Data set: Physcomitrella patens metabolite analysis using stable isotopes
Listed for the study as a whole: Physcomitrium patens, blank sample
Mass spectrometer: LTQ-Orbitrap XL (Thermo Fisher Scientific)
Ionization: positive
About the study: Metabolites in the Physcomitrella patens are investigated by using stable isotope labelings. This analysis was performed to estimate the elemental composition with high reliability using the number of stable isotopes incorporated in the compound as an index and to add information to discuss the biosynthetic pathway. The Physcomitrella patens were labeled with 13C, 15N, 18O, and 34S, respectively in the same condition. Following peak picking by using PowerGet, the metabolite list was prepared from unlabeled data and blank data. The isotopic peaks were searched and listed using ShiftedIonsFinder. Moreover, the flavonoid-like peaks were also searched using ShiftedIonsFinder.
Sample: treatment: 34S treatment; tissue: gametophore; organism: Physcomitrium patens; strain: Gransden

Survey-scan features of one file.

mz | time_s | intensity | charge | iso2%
492.207 | 1545 | 7.6e4 | 1 | -
457.170 | 1545 | 3.4e4 | 1 | -
262.172 | 1548 | 2.1e4 | - | -
736.374 | 1550 | 2.1e4 | 1 | -
441.212 | 1553 | 8.2e4 | 1 | -
504.280 | 1553 | 6.1e4 | 1 | -
193.158 | 1553 | 2.3e4 | - | -
513.142 | 1553 | 2.2e4 | - | -
354.154 | 1555 | 2.6e4 | - | -
529.228 | 1557 | 3.6e4 | 1 | -
546.254 | 1557 | 2.5e4 | - | -
748.282 | 1557 | 2.1e4 | 1 | -
388.160 | 1560 | 1.8e4 | - | -
246.170 | 1562 | 2.1e4 | - | -
274.201 | 1562 | 1.8e4 | - | -
633.255 | 1564 | 5.0e4 | 1 | -
476.212 | 1564 | 2.1e4 | - | -
556.275 | 1567 | 9.9e4 | 1 | -
291.195 | 1567 | 1.9e4 | - | -
515.248 | 1569 | 4.6e4 | 1 | -
532.275 | 1569 | 2.9e4 | - | -
158.003 | 1572 | 1.3e5 | - | -
474.233 | 1572 | 6.3e4 | 1 | -
587.250 | 1572 | 2.9e4 | - | -
394.222 | 1572 | 2.8e4 | - | -
457.207 | 1572 | 2.5e4 | - | -
402.175 | 1577 | 2.0e4 | - | -
358.186 | 1579 | 4.6e4 | - | -
481.207 | 1581 | 2.7e4 | - | -
294.264 | 1581 | 2.0e4 | 1 | -
158.003 | 1584 | 1.3e5 | - | -
208.190 | 1584 | 7.3e4 | 1 | -
318.191 | 1584 | 3.1e4 | 1 | -
107.070 | 1584 | 2.5e4 | - | -
180.159 | 1584 | 2.3e4 | - | -
404.264 | 1584 | 1.9e4 | - | -
584.306 | 1586 | 1.4e5 | 1 | -
556.275 | 1586 | 4.6e4 | - | -
541.264 | 1589 | 8.8e4 | 1 | -
586.321 | 1589 | 2.0e4 | - | -
651.266 | 1591 | 1.4e5 | 1 | -
557.259 | 1591 | 1.1e5 | 1 | -
602.317 | 1591 | 1.7e4 | 1 | -
502.264 | 1593 | 2.4e4 | 1 | -
478.228 | 1596 | 2.8e4 | - | -
154.118 | 1601 | 6.8e4 | - | -
262.172 | 1601 | 5.8e4 | - | -
302.196 | 1601 | 3.2e4 | - | -
354.285 | 1601 | 2.8e4 | 1 | -
235.153 | 1601 | 2.4e4 | - | -
704.292 | 1603 | 2.5e4 | - | -
855.119 | 1608 | 3.1e4 | 1 | -
197.117 | 1610 | 2.4e4 | - | -
336.238 | 1613 | 2.9e4 | - | -
309.227 | 1613 | 1.9e4 | 1 | -
158.003 | 1615 | 1.5e5 | - | -
216.159 | 1615 | 4.0e4 | - | -
261.217 | 1615 | 2.9e4 | - | -
539.248 | 1618 | 3.4e4 | 1 | -
231.206 | 1618 | 2.2e4 | - | -
571.087 | 1620 | 6.4e4 | 1 | -
231.152 | 1620 | 5.1e4 | 1 | -
186.149 | 1620 | 4.3e4 | 1 | -
605.260 | 1620 | 2.4e4 | 1 | -
182.985 | 1622 | 1.4e5 | - | -
557.259 | 1622 | 1.9e4 | - | -
521.238 | 1625 | 4.6e4 | 1 | -
199.029 | 1625 | 4.3e4 | - | -
238.201 | 1625 | 2.2e4 | - | -
240.123 | 1625 | 1.7e4 | - | -
151.096 | 1627 | 4.7e4 | - | -
633.255 | 1627 | 4.5e4 | 1 | -
145.122 | 1627 | 1.9e4 | - | -
133.086 | 1627 | 1.8e4 | - | -
649.286 | 1634 | 2.1e4 | 1 | -
573.102 | 1636 | 2.6e4 | 1 | -
649.250 | 1643 | 2.2e4 | - | -
530.259 | 1651 | 8.2e4 | 1 | -
154.990 | 1653 | 4.9e4 | - | -
173.030 | 1653 | 2.6e4 | - | -
440.249 | 1653 | 1.9e4 | - | -
423.222 | 1655 | 4.3e4 | 1 | -
172.956 | 1655 | 3.7e4 | - | -
113.964 | 1655 | 3.6e4 | - | -
367.159 | 1655 | 1.8e4 | - | -
617.260 | 1655 | 1.8e4 | 1 | -
694.306 | 1660 | 4.2e4 | 1 | -
855.119 | 1660 | 2.5e4 | 1 | -
282.221 | 1660 | 1.8e4 | - | -
251.185 | 1665 | 5.4e4 | 1 | -
573.102 | 1665 | 4.7e4 | 1 | -
268.212 | 1665 | 3.2e4 | - | -
296.243 | 1665 | 2.7e4 | - | -
290.196 | 1665 | 2.1e4 | 1 | -
696.322 | 1667 | 5.3e4 | 1 | -
249.206 | 1667 | 2.2e4 | - | -
135.101 | 1667 | 2.0e4 | - | -
713.348 | 1667 | 1.8e4 | - | -
171.149 | 1669 | 1.2e5 | - | -
557.239 | 1674 | 2.7e4 | 1 | -
